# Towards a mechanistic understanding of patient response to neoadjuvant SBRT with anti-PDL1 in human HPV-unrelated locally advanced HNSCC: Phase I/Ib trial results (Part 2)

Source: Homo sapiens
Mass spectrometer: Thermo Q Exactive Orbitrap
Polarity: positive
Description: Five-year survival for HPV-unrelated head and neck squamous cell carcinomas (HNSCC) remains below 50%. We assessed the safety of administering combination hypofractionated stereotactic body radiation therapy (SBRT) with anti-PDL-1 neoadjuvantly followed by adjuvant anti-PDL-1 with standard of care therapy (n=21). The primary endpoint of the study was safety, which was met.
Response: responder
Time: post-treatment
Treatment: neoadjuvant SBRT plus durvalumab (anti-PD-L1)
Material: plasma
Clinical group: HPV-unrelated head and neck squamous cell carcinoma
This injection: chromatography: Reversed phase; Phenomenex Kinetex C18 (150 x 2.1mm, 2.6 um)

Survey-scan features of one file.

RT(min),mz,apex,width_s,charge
0.44,219.019,4.2e4,21,-
0.44,107.019,3.7e4,3,-
0.44,102.066,3.1e4,12,-
0.45,91.507,2.9e4,4,-
0.45,134.081,2.6e4,3,-
0.46,133.530,3.9e4,5,-
0.46,88.004,3.5e4,4,-
0.46,137.923,2.8e4,3,-
0.46,94.065,3.4e4,3,-
0.46,176.958,3.1e4,4,-
0.46,321.905,3.0e4,4,-
0.46,97.065,2.5e4,11,-
0.47,99.014,6.9e4,7,-
0.48,253.074,4.1e4,16,-
0.48,112.075,3.6e4,5,-
0.48,204.967,3.3e4,9,-
0.48,118.028,3.0e4,10,-
0.48,86.084,2.8e4,3,-
0.48,180.978,2.5e4,3,-
0.48,225.075,2.4e4,6,-
0.48,225.079,3.9e4,7,-
0.48,302.019,3.2e4,12,-
0.48,157.122,2.7e4,2,-
0.48,128.971,2.3e4,4,-
0.49,181.993,3.9e4,9,-
0.49,166.004,3.8e4,5,-
0.49,155.933,3.6e4,5,-
0.49,99.969,3.5e4,9,-
0.49,169.997,3.3e4,10,-
0.49,133.097,3.1e4,4,-
0.49,98.984,3.0e4,6,-
0.49,85.028,2.9e4,3,-
0.49,96.961,2.9e4,4,-
0.49,354.041,2.6e4,3,-
0.49,112.520,1.4e5,3,-
0.49,183.029,3.4e4,4,-
0.49,155.070,3.3e4,5,-
0.49,179.093,3.2e4,2,-
0.49,208.039,2.7e4,2,-
0.49,98.955,2.7e4,4,-
0.51,123.080,2.7e4,4,-
0.51,153.938,3.4e4,4,-
0.51,151.075,3.2e4,4,-
0.51,227.200,3.1e4,5,-
0.51,144.988,2.9e4,3,-
0.51,135.927,2.8e4,4,-
0.51,125.060,2.8e4,6,-
0.52,132.048,4.1e4,4,-
0.52,158.081,4.0e4,29,-
0.52,171.138,3.7e4,4,-
0.52,168.123,3.5e4,3,-
0.52,221.994,3.3e4,4,-
0.52,185.154,3.2e4,12,-
0.52,322.887,3.2e4,4,-
0.52,230.982,2.9e4,2,-
0.52,307.914,2.8e4,4,-
0.52,79.997,2.8e4,5,-
0.52,126.091,2.8e4,4,-
0.52,137.096,2.8e4,3,-
0.52,137.079,2.5e4,3,-
0.52,247.943,2.4e4,3,-
0.52,99.014,6.7e4,2,-
0.52,143.107,3.4e4,15,-
0.53,172.985,3.5e4,14,-
0.53,205.045,3.0e4,6,-
0.53,122.096,2.6e4,4,-
0.54,243.070,3.0e4,5,-
0.54,107.019,2.6e4,2,-
0.56,169.960,2.8e5,1,-
0.56,180.951,2.7e5,1,-
0.56,171.959,1.9e5,1,-
0.56,105.963,1.3e5,1,-
0.56,89.507,3.7e5,2,-
0.56,312.942,2.1e5,1,-
0.56,112.520,1.6e5,5,-
0.57,245.915,3.4e5,3,-
0.57,292.925,3.2e5,3,-
0.57,297.974,3.1e5,3,-
0.57,156.984,3.0e5,3,-
0.57,375.873,2.3e5,3,-
0.57,305.912,1.7e5,3,-
0.57,186.019,1.5e5,3,-
0.57,247.912,1.4e5,2,-
0.57,216.018,1.3e5,3,-
0.57,389.895,1.3e5,3,-
0.57,274.949,1.2e5,2,-
0.57,297.955,1.1e5,3,-
0.57,325.019,1.1e5,2,-
0.57,144.992,1.0e5,3,-
0.57,291.927,1.0e5,1,-
0.57,256.929,1.0e5,2,-
0.57,250.900,7.6e4,1,-
0.57,304.914,7.3e4,2,-
0.58,362.886,3.0e5,3,-
0.58,184.003,2.1e5,3,-
0.58,275.912,1.6e5,3,-
0.58,158.981,1.3e5,3,-
0.58,157.028,1.3e5,4,-
0.58,184.030,1.2e5,2,-
0.58,279.924,2.4e5,3,-
0.58,283.992,1.8e5,3,-
0.58,72.028,1.5e5,2,-
0.58,414.883,1.1e5,2,-
0.58,198.011,9.6e4,2,-
0.59,260.924,1.9e5,3,-
0.59,177.007,9.4e4,3,-
0.59,84.038,4.0e5,3,-
0.59,273.916,3.8e5,3,-
0.59,103.050,3.6e5,3,-
0.59,474.833,3.4e5,3,-
0.59,410.951,3.1e5,3,-
0.59,247.948,2.7e5,3,-
0.59,156.014,2.5e5,3,-
0.59,314.943,2.4e5,3,-
0.59,159.017,2.4e5,2,-
0.59,404.872,2.3e5,3,-
0.59,298.966,2.3e5,3,-
0.59,272.961,2.1e5,2,-
0.59,359.895,2.1e5,2,-
0.59,142.035,2.1e5,3,-
0.59,136.008,2.0e5,2,-
0.59,229.937,1.9e5,2,-
0.59,263.925,1.9e5,3,-
0.59,276.947,1.8e5,3,-
0.59,325.951,1.8e5,2,-
0.59,258.937,1.7e5,2,-
0.59,394.973,1.5e5,2,-
0.59,71.530,1.4e5,3,-
0.59,330.931,1.4e5,2,-
0.59,251.929,1.3e5,3,-
0.59,387.896,1.3e5,2,-
0.59,235.952,1.3e5,2,-
0.59,145.017,1.2e5,2,-
0.59,231.971,1.2e5,2,-
0.59,68.982,1.2e5,2,-
0.59,284.924,1.2e5,2,-
0.59,203.059,1.2e5,2,-
0.59,312.920,1.1e5,2,-
0.59,460.852,1.1e5,2,-
0.59,231.935,1.1e5,2,-
0.59,142.071,1.1e5,2,-
0.59,168.025,1.1e5,2,-
0.59,341.929,1.0e5,2,-
0.59,133.968,1.0e5,3,-
0.59,299.003,9.6e4,1,-
0.59,95.542,8.2e4,2,-
0.60,346.908,3.8e5,3,-
0.60,328.897,3.7e5,3,-
0.60,147.990,3.5e5,4,-
0.60,147.516,3.4e5,3,-
0.60,286.942,3.3e5,3,-
0.60,442.878,3.1e5,2,-
0.60,182.033,3.0e5,3,-
0.60,170.066,2.9e5,2,-
0.60,143.004,2.6e5,2,-
0.60,499.882,2.6e5,3,-
0.60,426.928,2.6e5,3,-
0.60,218.983,2.6e5,2,-
0.60,105.003,2.2e5,3,-
0.60,225.986,2.1e5,2,-
0.60,158.012,1.9e5,4,-
0.60,138.511,1.9e5,2,-
0.60,86.993,1.8e5,2,-
0.60,483.904,1.8e5,2,-
0.60,224.989,1.7e5,3,-
0.60,515.859,1.7e5,3,-
0.60,101.053,1.5e5,3,-
0.60,288.938,1.5e5,3,-
0.60,105.021,1.3e5,2,-
0.60,316.938,1.3e5,2,-
0.60,88.528,1.2e5,2,-
0.60,284.986,1.2e5,2,-
0.60,572.836,1.1e5,2,-
0.60,277.947,1.1e5,3,-
0.60,174.991,9.7e4,3,-
0.60,99.055,8.3e4,2,-
0.60,265.922,7.0e4,2,-
0.60,181.028,4.1e5,4,-
0.60,168.010,3.8e5,3,-
0.60,115.086,3.5e5,3,-
0.60,124.544,2.9e5,1,-
0.60,300.963,2.4e5,3,-
0.60,437.911,2.3e5,1,-
0.60,143.011,2.3e5,4,-
0.60,104.532,2.1e5,2,-
0.60,106.029,1.7e5,2,-
0.60,115.557,1.5e5,2,-
0.60,80.988,1.5e5,3,-
0.60,89.545,1.4e5,3,-
0.60,333.447,1.3e5,3,-
0.60,120.032,1.2e5,2,-
0.60,116.986,8.5e4,2,-
0.60,251.898,8.2e4,3,-
0.61,464.872,4.0e5,1,-
0.61,259.937,4.0e5,4,-
0.61,72.009,3.9e5,2,-
0.61,109.042,3.8e5,2,-
0.61,213.018,3.2e5,4,-
0.61,284.937,2.8e5,2,-
0.61,186.044,2.6e5,2,-
0.61,111.549,2.5e5,2,-
0.61,253.047,2.4e5,2,-
0.61,103.532,1.7e5,2,-
0.61,134.991,1.7e5,3,-
0.61,177.996,1.6e5,2,-
0.61,126.983,1.6e5,3,-
0.61,146.499,1.4e5,3,-
0.61,93.024,1.2e5,3,-
0.61,117.022,1.2e5,2,-
0.61,80.016,1.1e5,2,-
0.61,236.921,1.0e5,3,-
0.61,140.068,4.1e5,2,-
0.61,81.014,3.9e5,3,-
0.61,180.044,3.1e5,4,-
0.61,93.015,2.7e5,3,-
0.61,453.889,2.2e5,1,-
0.61,211.478,1.5e5,1,-
0.61,298.878,1.5e5,1,-
0.61,92.024,1.1e5,3,-
0.61,158.049,9.7e4,3,-
0.62,366.866,4.0e5,2,-
0.62,502.840,4.0e5,1,-
0.62,434.853,3.8e5,1,-
0.62,538.876,3.2e5,1,-
0.62,570.828,3.1e5,1,-
0.62,300.915,2.9e5,1,-
0.62,101.528,2.3e5,2,-
0.62,321.034,1.9e5,2,-
0.62,389.021,1.9e5,2,-
0.62,224.927,1.5e5,2,-
0.62,131.090,1.5e5,3,-
0.62,278.892,1.3e5,3,-
0.62,156.042,3.9e5,2,-
0.62,476.905,3.7e5,1,-
0.62,524.831,3.4e5,2,-
0.62,592.819,3.3e5,2,-
0.62,388.857,3.0e5,1,-
0.62,544.893,2.7e5,2,-
0.62,660.806,2.7e5,1,-
0.62,374.881,2.0e5,1,-
0.62,612.881,1.9e5,1,-
0.62,113.035,1.8e5,4,-
0.62,442.867,1.5e5,1,-
0.62,111.537,1.2e5,4,-
0.62,238.907,1.1e5,1,-
0.62,239.905,1.1e5,2,-
0.63,900.807,3.7e5,1,-
0.63,916.781,3.5e5,1,-
0.63,270.977,3.4e5,2,-
0.63,317.115,2.9e5,3,-
0.63,193.035,2.5e5,2,-
0.63,201.089,2.5e5,3,-
0.63,796.781,2.4e5,1,-
0.63,707.841,2.1e5,1,-
0.63,307.892,2.1e5,2,-
0.63,728.793,2.1e5,1,-
0.63,329.009,2.0e5,1,-
0.63,173.078,1.8e5,3,-
0.63,245.048,1.7e5,2,-
0.63,714.819,9.1e4,1,-
0.63,313.035,3.7e5,2,-
0.63,658.836,3.0e5,1,-
0.63,974.812,2.3e5,1,-
0.63,343.025,2.2e5,2,-
0.63,336.015,1.8e5,2,-
0.63,381.022,1.6e5,2,-
0.63,205.154,1.4e5,2,-
0.63,701.818,1.2e5,1,-
0.63,150.977,1.1e5,2,-
0.64,276.871,4.1e5,1,-
0.64,710.849,3.5e5,1,-
0.64,328.884,3.5e5,2,-
0.64,788.825,2.4e5,1,-
0.64,216.014,2.4e5,2,-
0.64,263.013,2.3e5,2,-
0.64,872.787,1.9e5,2,-
0.64,480.834,1.7e5,2,-
0.64,129.052,1.6e5,3,-
0.64,286.951,1.6e5,1,-
0.64,284.994,1.5e5,2,-
0.64,132.987,9.1e4,2,-
0.64,192.910,3.2e5,1,-
0.64,197.101,3.1e5,2,-
0.64,79.990,2.4e5,2,-
0.64,820.774,1.6e5,1,-
0.64,188.175,1.4e5,3,-
0.64,199.991,1.2e5,2,-
0.64,157.083,9.1e4,3,-
0.65,105.042,2.0e5,2,-
0.65,84.911,1.6e5,1,-
0.66,177.025,3.6e5,2,-
0.66,116.891,3.1e5,1,-
0.66,100.917,2.4e5,1,-
0.66,155.042,2.1e5,2,-
0.66,298.052,2.0e5,5,-
0.66,165.988,1.9e5,1,-
0.66,241.030,4.2e5,4,-
0.66,207.998,4.1e5,1,-
0.66,264.972,4.0e5,1,-
0.66,152.032,3.5e5,2,-
0.66,133.061,3.2e5,2,-
0.66,220.066,3.0e5,1,-
0.66,169.986,2.7e5,2,-
0.66,189.134,2.7e5,2,-
0.67,79.042,3.8e5,2,-
0.67,170.042,3.5e5,1,-
0.67,214.058,2.9e5,1,-
0.67,126.022,2.7e5,3,-
0.67,158.922,2.3e5,4,-
0.67,178.008,1.3e5,2,-
0.67,157.061,1.1e5,3,-
0.67,276.119,3.8e5,2,-
0.67,448.949,2.6e5,2,-
0.67,180.087,2.4e5,4,-
0.67,88.038,2.1e5,3,-
0.67,127.039,1.8e5,2,-
0.68,553.136,3.2e5,1,-
0.68,141.066,2.0e5,2,-
0.68,690.092,1.7e5,2,-
0.68,661.101,4.0e5,1,-
0.68,271.089,3.5e5,3,-
0.68,110.060,3.4e5,1,-
0.68,179.048,3.4e5,2,-
0.68,117.068,2.8e5,2,-
0.68,187.058,2.8e5,2,-
0.68,646.101,2.5e5,2,-
0.68,176.066,1.6e5,2,-
0.69,189.123,4.2e5,3,-
0.69,88.112,4.2e5,2,-
0.69,200.128,4.0e5,2,-
0.69,122.096,3.9e5,1,-
0.69,231.097,3.9e5,1,-
0.69,354.011,3.6e5,2,-
0.69,119.083,3.6e5,2,-
0.69,103.955,3.4e5,1,-
0.69,210.061,3.0e5,1,-
0.69,248.148,2.9e5,2,-
0.69,260.149,2.8e5,1,-
0.69,263.087,2.8e5,8,-
0.69,171.076,2.7e5,3,-
0.69,142.086,2.6e5,2,-
0.69,139.050,2.4e5,2,-
0.69,329.095,2.2e5,2,-
0.69,170.032,2.2e5,2,-
0.69,527.071,2.1e5,2,-
0.69,124.036,2.0e5,2,-
0.69,231.084,2.0e5,1,-
0.69,157.097,1.9e5,2,-
0.69,937.215,1.8e5,1,-
0.69,143.118,1.8e5,2,-
0.69,356.009,1.7e5,4,-
0.69,230.095,1.7e5,2,-
0.69,174.112,1.3e5,2,-
0.69,84.056,8.5e4,7,-
0.69,236.998,3.6e5,2,-
0.69,96.044,3.1e5,2,-
0.69,203.103,2.6e5,8,-
0.69,134.045,2.6e5,5,-
0.69,389.987,2.6e5,2,-
0.69,252.971,2.5e5,1,-
0.69,212.999,2.1e5,2,-
0.69,123.055,1.6e5,3,-
0.69,230.990,1.6e5,1,-
0.69,159.113,1.5e5,1,-
0.69,115.075,1.5e5,2,-
0.69,149.060,1.3e5,2,-
0.69,103.054,1.2e5,1,-
0.69,101.060,9.4e4,6,-
0.69,83.021,8.7e4,2,-
0.70,457.019,2.6e5,4,-
0.70,201.087,2.0e5,1,-
0.70,159.092,1.7e5,3,-
0.70,301.141,1.6e5,2,-
0.70,749.111,1.2e5,4,-
0.70,211.069,1.2e5,2,-
0.70,173.078,1.1e5,2,-
0.70,102.535,1.1e5,6,-
0.70,435.038,3.6e5,3,-
0.70,233.113,3.5e5,2,-
0.70,185.115,3.5e5,2,-
0.70,100.011,3.2e5,1,-
0.70,191.102,3.1e5,10,-
0.70,185.983,3.0e5,1,-
0.70,177.087,2.7e5,19,-
0.70,247.143,2.7e5,4,-
0.70,258.110,2.7e5,3,-
0.70,246.169,2.6e5,4,-
0.70,140.986,2.5e5,2,-
0.70,175.955,2.3e5,3,-
0.70,135.003,2.2e5,2,-
0.70,185.128,2.2e5,4,-
0.70,387.970,2.0e5,2,-
0.70,181.026,2.0e5,1,-
0.70,243.052,1.6e5,1,-
0.70,116.972,1.4e5,2,-
0.70,195.123,1.4e5,3,-
0.70,548.054,1.4e5,2,-
0.70,570.036,1.1e5,1,-
0.71,405.946,2.4e5,2,-
0.71,275.143,1.2e5,4,-
